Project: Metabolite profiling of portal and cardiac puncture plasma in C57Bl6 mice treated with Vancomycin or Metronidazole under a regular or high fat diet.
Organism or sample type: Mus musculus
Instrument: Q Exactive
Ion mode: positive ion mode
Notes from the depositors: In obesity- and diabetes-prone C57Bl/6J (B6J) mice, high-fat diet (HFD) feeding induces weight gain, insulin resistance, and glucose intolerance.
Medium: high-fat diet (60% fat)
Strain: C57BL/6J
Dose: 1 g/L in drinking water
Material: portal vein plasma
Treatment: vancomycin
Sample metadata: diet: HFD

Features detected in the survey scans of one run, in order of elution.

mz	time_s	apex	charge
602.411	451	3.5e5	-
203.075	451	1.6e5	-
80.130	452	2.2e6	-
261.142	452	3.9e5	-
437.083	452	3.7e5	1
573.056	452	1.9e5	1
222.147	452	3.1e5	1
301.109	452	1.2e6	-
580.429	452	7.7e5	1
377.146	452	5.7e5	-
309.159	452	5.1e5	1
238.086	452	4.2e5	-
123.055	452	3.4e5	1
786.593	452	2.2e5	-
159.112	452	1.7e5	-
220.018	452	1.7e5	-
187.021	452	1.6e5	-
141.065	453	2.4e6	1
174.123	453	3.9e5	1
178.992	453	3.8e5	-
440.169	453	3.3e5	-
171.103	453	2.7e5	1
448.219	453	2.5e5	-
163.047	453	1.8e5	-
306.073	453	8.1e5	1
592.332	453	3.4e5	1
119.083	453	2.1e5	-
570.351	453	7.5e5	1
572.367	453	4.3e5	1
178.023	453	2.2e5	-
164.929	453	1.2e6	-
125.129	453	5.7e5	-
550.384	453	2.8e5	1
758.562	453	2.2e5	-
148.096	454	6.9e5	1
658.304	454	3.6e5	1
130.085	454	7.6e5	1
590.318	455	2.8e6	1
402.169	455	7.2e5	1
606.292	455	3.0e5	1
578.414	455	2.2e5	-
380.187	455	2.6e6	1
118.122	455	1.4e6	1
173.020	455	9.9e5	1
232.916	455	7.8e5	-
75.099	455	6.9e5	-
124.937	455	4.9e5	-
195.002	455	4.4e5	-
300.902	455	2.5e5	-
216.984	455	3.3e5	-
254.897	455	1.9e5	-
140.999	456	2.7e5	-
118.064	456	1.8e5	-
183.974	456	3.0e5	-
89.550	456	1.8e5	-
239.147	456	1.7e5	-
548.369	456	6.3e5	1
124.937	456	5.6e5	-
98.984	456	1.9e5	-
262.905	456	1.4e6	-
240.923	456	2.7e5	-
130.122	456	2.5e5	-
100.111	456	2.0e5	-
478.164	456	1.7e5	-
260.184	457	1.5e6	1
182.984	457	4.1e5	-
382.863	457	3.2e5	-
141.958	457	1.7e5	-
164.929	457	2.9e6	-
552.399	457	2.5e6	1
132.101	457	2.3e6	1
284.887	457	3.8e5	-
144.981	457	2.0e5	-
400.107	457	1.9e5	2
114.091	457	1.7e5	-
195.122	457	4.7e5	-
574.380	457	3.0e5	1
240.179	457	1.7e5	-
245.074	458	7.6e5	-
115.122	458	1.7e5	-
145.133	458	3.3e5	-
566.317	459	2.8e6	1
151.096	459	2.8e5	-
162.075	459	2.1e6	1
401.259	459	2.6e5	2
128.106	459	2.2e5	-
106.086	459	1.8e5	-
142.085	459	1.8e5	-
167.153	459	4.5e5	1
396.161	459	4.3e5	1
144.065	459	2.9e5	-
278.879	459	2.5e5	-
634.303	459	2.0e5	1
248.889	459	2.5e5	-
180.903	460	1.3e6	-
550.384	460	1.0e6	1
242.924	460	6.5e5	-
572.366	460	2.3e5	1
584.289	460	1.9e5	1
174.895	460	2.7e6	-
158.921	460	2.0e6	-
538.384	460	1.4e6	1
124.922	460	1.0e6	-
628.293	460	1.9e5	1
294.852	460	1.8e5	-
650.278	460	1.6e5	1
443.269	460	5.4e5	2
264.863	460	4.2e5	-
189.051	460	3.5e5	1
198.875	460	2.8e5	-
510.352	460	2.1e5	1
348.824	460	1.9e5	-
196.877	460	2.0e6	-
258.897	460	1.4e6	1
106.950	460	6.4e5	-
176.893	460	4.9e5	-
233.077	460	3.8e5	-
644.268	460	2.7e5	1
480.342	460	2.0e5	1
277.103	460	2.0e5	-
280.837	461	6.4e5	-
576.338	461	5.1e5	1
342.858	461	3.7e5	-
588.338	461	3.6e5	1
282.835	461	1.7e5	-
448.759	461	2.2e5	-
214.849	461	8.7e5	-
123.927	461	5.0e5	-
464.198	461	4.2e5	-
364.798	461	4.0e5	-
453.734	461	3.9e5	2
426.819	461	3.3e5	-
298.809	461	2.5e5	-
190.911	462	2.8e6	1
296.811	462	8.3e5	-
510.780	462	3.2e5	-
358.832	462	1.4e6	1
526.754	462	1.1e6	-
626.687	462	5.7e5	-
548.694	462	1.9e5	-
606.291	462	2.7e6	1
442.793	462	1.4e6	1
610.713	462	4.6e5	-
712.645	462	2.5e5	-
382.769	462	2.4e5	-
462.763	462	2.2e5	-
778.633	462	2.2e5	-
464.700	462	1.8e5	2
248.895	462	1.7e5	-
458.767	462	2.7e6	1
380.771	462	5.7e5	-
528.753	462	4.8e5	-
548.369	462	4.2e5	1
628.686	462	4.0e5	-
126.920	462	3.6e5	-
694.674	462	3.6e5	-
210.881	462	3.3e5	-
546.724	462	2.8e5	-
794.608	462	2.2e5	-
696.671	462	2.1e5	-
594.740	462	1.9e5	-
542.728	463	2.2e6	1
374.806	463	1.7e6	1
294.841	463	7.5e5	-
710.647	463	5.0e5	-
586.324	463	3.0e5	-
506.356	463	2.7e5	-
464.733	463	2.6e5	-
612.711	463	2.6e5	-
644.249	463	1.8e5	-
730.243	463	1.4e6	1
252.044	463	8.6e5	-
560.289	463	7.9e5	-
726.212	463	4.8e5	1
79.989	463	3.8e5	-
690.250	463	2.8e5	1
608.291	463	2.2e5	1
649.284	463	2.1e5	-
254.159	463	3.0e5	-
502.326	463	1.8e5	-
798.229	463	1.7e5	-
642.251	463	1.6e6	1
561.293	464	3.0e5	-
520.296	464	1.9e5	-
710.237	464	1.7e5	-
630.309	464	9.9e5	1
714.269	464	4.4e5	1
618.251	464	5.4e5	1
184.072	464	4.1e5	-
131.090	464	2.7e5	-
210.939	464	1.7e5	-
100.111	464	1.7e5	-
86.096	464	1.1e6	-
363.897	464	4.9e5	-
345.887	464	3.0e5	-
556.276	464	2.2e5	-
750.210	464	2.1e5	-
207.205	464	2.1e5	-
263.924	464	1.7e5	-
285.083	464	1.7e5	-
666.252	465	7.9e5	1
279.936	465	6.9e5	-
197.974	465	6.6e5	-
261.926	465	6.3e5	-
584.307	465	6.1e5	1
347.923	465	3.9e5	-
650.278	465	3.5e5	1
130.122	465	2.2e5	-
719.335	465	1.7e5	-
365.895	465	1.7e5	-
223.971	465	1.6e6	-
247.127	465	3.4e5	-
330.109	465	1.6e5	-
329.913	465	1.7e5	-
74.060	466	7.8e5	-
179.981	466	3.5e5	-
263.963	466	3.0e5	-
225.969	466	2.5e5	-
196.979	466	2.5e5	-
180.002	466	1.8e6	-
644.268	466	6.4e5	1
245.952	466	4.0e5	-
130.049	466	1.7e6	1
102.054	466	1.5e6	1
207.997	466	7.2e5	-
84.044	466	3.2e5	-
164.028	466	2.8e5	-
566.317	467	1.2e6	1
628.294	467	5.2e5	1
242.924	467	1.8e5	-
548.308	467	1.3e6	1
532.334	467	2.8e5	1
532.277	467	2.1e5	-
164.007	467	1.6e5	-
282.117	467	3.5e5	-
316.209	467	1.8e5	-
102.127	467	2.4e6	-
106.049	467	2.1e6	-
180.903	467	2.3e5	-
192.023	467	2.0e5	-
90.976	468	4.2e5	-
376.205	468	2.3e5	2
130.086	468	5.4e5	-
150.112	468	4.5e5	-
520.304	468	2.5e5	-
181.960	468	6.8e5	-
164.127	468	2.0e5	-
626.278	469	4.9e5	-
610.304	469	3.1e5	1
165.987	469	1.2e6	-
86.096	469	9.1e5	-
508.337	469	5.8e5	1
130.082	469	2.0e5	-
150.013	470	8.2e5	-
246.168	470	1.7e6	1
510.389	470	4.4e5	-
478.325	470	3.6e5	-
128.070	470	1.8e5	-
207.205	470	1.7e5	-
318.188	470	3.0e5	-
88.039	470	6.9e5	-
465.283	470	5.4e5	-
128.106	470	2.5e5	-
118.064	470	2.3e5	-
100.075	470	2.0e5	-
521.372	470	1.9e5	-
423.272	471	2.6e5	-
502.325	471	2.0e5	-
778.481	471	1.8e5	-
124.082	471	5.7e5	-
523.344	471	4.6e5	-
765.979	471	2.0e5	-
245.148	471	2.6e5	-
603.281	471	1.7e5	-
540.363	472	8.6e5	1
465.784	472	2.7e5	2
777.980	472	2.2e5	-
599.435	472	1.8e5	-
120.101	472	1.6e6	-
586.305	472	5.6e5	1
602.279	472	5.1e5	-
766.481	472	1.9e5	2
508.373	472	6.9e5	1
90.976	472	5.1e5	-
116.106	473	2.7e5	-
189.051	473	1.8e5	-
90.054	474	2.6e6	-
142.947	474	2.7e5	-
90.976	474	4.0e5	-
134.018	474	1.7e6	-
203.121	475	2.0e5	-
482.321	475	1.4e6	1
532.277	475	1.3e6	1
697.332	475	1.7e5	1
202.117	475	2.4e6	-
629.346	475	8.4e5	1
520.277	475	5.1e5	1
244.153	475	1.8e5	-
149.992	476	2.0e6	-
516.303	476	1.2e6	1
645.320	476	2.6e5	1
504.303	476	5.5e5	1
627.330	476	2.9e5	1
421.256	476	2.0e5	-
84.911	476	1.9e5	-
492.213	476	1.7e5	-
535.092	476	2.1e5	-
646.119	476	2.0e5	1
356.075	476	2.5e6	1
165.966	476	1.1e6	1
372.049	476	8.6e5	1
329.007	476	5.3e5	1
467.105	476	4.5e5	1
578.133	476	3.3e5	1
653.346	476	2.1e5	1
689.160	476	2.1e5	1
313.033	477	8.3e5	1
520.314	477	6.6e5	1
261.020	477	5.8e5	1
562.323	477	2.2e5	-
492.306	477	2.1e5	1
151.990	477	1.8e5	-
424.062	477	1.7e5	-
149.992	477	2.7e6	-
245.047	477	1.4e6	1
786.593	477	2.6e5	1
80.024	477	1.7e5	-
504.339	477	1.6e6	1
348.067	477	4.8e5	1
615.366	477	4.2e5	1
546.350	477	3.8e5	-
91.051	477	2.5e5	-
758.562	477	2.4e5	1
120.101	478	1.5e6	1
522.353	478	3.4e5	-
131.081	478	2.8e5	-
114.091	478	5.5e5	-
601.316	478	2.4e5	1
468.305	479	2.7e6	1
512.332	479	9.5e5	1
490.287	479	1.4e6	1
118.060	479	1.4e6	1
156.016	479	1.2e6	1
534.313	479	6.4e5	1
506.261	479	6.2e5	1
550.287	479	2.9e5	1
355.279	479	9.5e5	1
140.042	479	4.9e5	-
487.798	479	2.0e5	-
474.288	480	3.2e5	1
120.101	480	7.8e5	-
445.285	480	1.9e5	2
143.153	480	5.4e5	-
114.091	481	1.3e6	1
75.099	481	6.1e5	-
132.065	481	2.8e6	-
75.099	481	5.7e5	-
487.295	481	4.7e5	1
106.086	481	3.4e5	-
153.099	481	2.6e5	-
171.184	481	9.1e5	-
134.044	481	6.4e5	-
173.200	482	3.7e5	-
173.077	482	3.0e5	1
134.117	482	5.8e5	1
100.111	482	2.3e5	-
134.044	482	7.4e5	1
126.091	482	4.9e5	1
87.055	482	4.5e5	-
239.147	482	2.3e5	-
254.134	482	2.2e5	1
233.677	482	1.9e5	-
217.103	483	2.0e5	-
552.808	483	1.8e5	2
304.173	483	9.4e5	1
143.117	483	7.0e5	1
334.257	483	4.4e5	1
429.243	483	2.7e5	1
562.323	483	2.0e5	-
204.675	483	1.8e5	2
542.319	483	4.8e5	1
546.350	483	2.9e5	1
208.971	483	2.4e5	-
331.057	483	2.0e5	-
177.024	484	1.6e6	1
192.998	484	9.4e5	1
518.319	484	8.6e5	1
154.047	484	4.1e5	-
541.817	484	2.2e5	1
358.206	484	1.9e5	-
418.294	484	2.0e5	-
135.976	484	1.7e5	-
120.003	484	7.8e5	-
88.039	484	2.3e5	-
87.055	485	1.4e6	1
116.034	485	6.8e5	-
138.015	485	3.1e5	-
354.137	485	2.6e5	-
213.037	485	2.4e5	-
302.194	485	2.2e5	-
